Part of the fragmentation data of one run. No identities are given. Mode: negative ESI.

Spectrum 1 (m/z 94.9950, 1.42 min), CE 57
(67.030,0.09) (68.073,0.09) (76.970,0.10) (94.995,1.00)

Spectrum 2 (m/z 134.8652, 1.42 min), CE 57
(77.162,0.02) (102.970,0.02) (134.865,1.00)

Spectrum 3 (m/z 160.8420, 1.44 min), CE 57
(159.919,0.01) (160.842,1.00) (160.874,0.02) (160.891,0.02)

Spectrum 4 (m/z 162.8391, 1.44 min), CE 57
(87.999,0.01) (92.996,0.05) (118.992,0.07) (142.992,0.02) (162.839,1.00)

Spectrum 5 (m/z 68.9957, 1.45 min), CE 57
(68.996,1.00)

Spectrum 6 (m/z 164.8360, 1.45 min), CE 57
(96.969,0.03) (149.828,0.03) (164.836,1.00)

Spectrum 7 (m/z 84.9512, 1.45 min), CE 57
(65.844,0.01) (68.956,0.12) (75.155,0.01) (84.951,1.00)

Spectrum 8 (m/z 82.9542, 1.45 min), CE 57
(66.959,0.11) (82.954,1.00)

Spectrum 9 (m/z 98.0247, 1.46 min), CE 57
(88.676,0.48) (98.025,1.00)

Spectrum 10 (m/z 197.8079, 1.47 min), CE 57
(61.988,0.09) (160.842,0.36) (162.839,1.00) (197.808,0.82)

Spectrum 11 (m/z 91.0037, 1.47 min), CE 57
(50.430,1.00)

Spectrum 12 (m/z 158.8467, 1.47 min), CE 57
(57.034,0.28) (97.066,0.40) (101.024,0.17) (115.076,0.06) (158.847,1.00)

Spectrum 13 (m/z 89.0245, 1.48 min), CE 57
(54.199,0.06) (89.025,1.00)

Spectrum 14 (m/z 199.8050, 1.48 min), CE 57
(99.925,0.08) (136.106,0.06) (162.839,0.91) (164.836,0.86) (199.805,1.00)

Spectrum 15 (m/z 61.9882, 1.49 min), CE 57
(61.988,1.00)

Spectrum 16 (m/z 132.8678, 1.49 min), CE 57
(60.898,0.01) (70.545,0.01) (74.818,0.01) (83.994,0.02) (132.868,1.00)

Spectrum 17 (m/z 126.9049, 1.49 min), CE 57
(95.007,0.01) (126.905,1.00)

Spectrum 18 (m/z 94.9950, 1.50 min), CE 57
(62.179,0.11) (62.199,0.09) (79.837,0.11) (94.995,1.00)

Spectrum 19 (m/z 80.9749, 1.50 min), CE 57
(51.369,0.93) (64.975,1.00)

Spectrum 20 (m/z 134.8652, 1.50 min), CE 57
(50.857,0.01) (66.510,0.01) (133.037,0.02) (134.865,1.00)

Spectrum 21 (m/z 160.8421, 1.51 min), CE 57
(160.808,0.02) (160.842,1.00) (160.886,0.01)

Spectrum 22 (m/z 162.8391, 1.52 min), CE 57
(92.996,0.01) (118.992,0.02) (142.993,0.01) (162.839,1.00)

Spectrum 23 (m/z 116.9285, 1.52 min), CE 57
(59.014,1.00) (99.926,0.18) (116.928,0.24)

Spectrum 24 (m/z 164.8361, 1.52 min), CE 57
(67.325,0.01) (116.996,0.01) (130.509,0.01) (164.836,1.00)

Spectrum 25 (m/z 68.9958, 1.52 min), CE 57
(68.996,1.00)

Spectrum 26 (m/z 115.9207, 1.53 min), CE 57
(52.743,0.07) (54.207,0.09) (63.672,0.07) (65.053,0.08) (65.456,0.07) (80.779,0.08) (99.926,0.69) (112.382,0.08) (115.921,1.00)

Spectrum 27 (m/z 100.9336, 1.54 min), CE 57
(57.034,1.00) (74.965,0.14) (100.933,0.31)

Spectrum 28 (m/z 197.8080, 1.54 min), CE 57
(160.842,0.36) (162.839,1.00) (197.808,0.86)

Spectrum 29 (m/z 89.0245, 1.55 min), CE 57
(76.232,0.05) (89.024,1.00)

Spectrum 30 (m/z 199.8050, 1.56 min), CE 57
(99.926,0.10) (162.839,1.00) (164.836,0.91) (199.805,0.98)

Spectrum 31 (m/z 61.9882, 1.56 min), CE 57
(61.988,1.00)

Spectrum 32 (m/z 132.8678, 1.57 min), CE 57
(61.956,0.02) (62.962,0.02) (115.920,0.08) (128.125,0.02) (132.868,1.00)

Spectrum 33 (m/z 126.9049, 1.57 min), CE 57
(58.003,0.01) (85.893,0.01) (92.967,0.01) (126.905,1.00)

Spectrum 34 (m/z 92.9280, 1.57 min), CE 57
(58.745,0.25) (65.379,0.23) (92.928,1.00)

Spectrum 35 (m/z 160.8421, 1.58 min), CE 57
(116.929,0.02) (160.842,1.00)

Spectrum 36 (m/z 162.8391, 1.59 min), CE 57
(92.996,0.02) (118.993,0.03) (142.993,0.01) (162.839,1.00)

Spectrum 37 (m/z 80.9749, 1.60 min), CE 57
(55.083,0.72) (55.914,0.84) (55.960,0.93) (57.985,0.78) (60.993,1.00) (63.938,0.68) (64.092,0.79)

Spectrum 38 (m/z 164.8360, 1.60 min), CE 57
(58.318,0.02) (66.373,0.02) (77.868,0.01) (83.705,0.01) (105.268,0.01) (121.029,0.06) (124.569,0.01) (164.836,1.00)

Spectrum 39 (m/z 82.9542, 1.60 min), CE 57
(66.959,0.12) (82.954,1.00)

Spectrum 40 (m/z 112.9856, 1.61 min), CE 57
(68.996,1.00)

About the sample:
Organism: Homo sapiens; Rickettsia parkeri
Instrument: Thermo Q Exactive HF hybrid Orbitrap
This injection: material: A549 cells; treatment: Rickettsia parkeri infection; time: 4 days; strain: A549; genotype: Rickettsia parkeri & human
Project: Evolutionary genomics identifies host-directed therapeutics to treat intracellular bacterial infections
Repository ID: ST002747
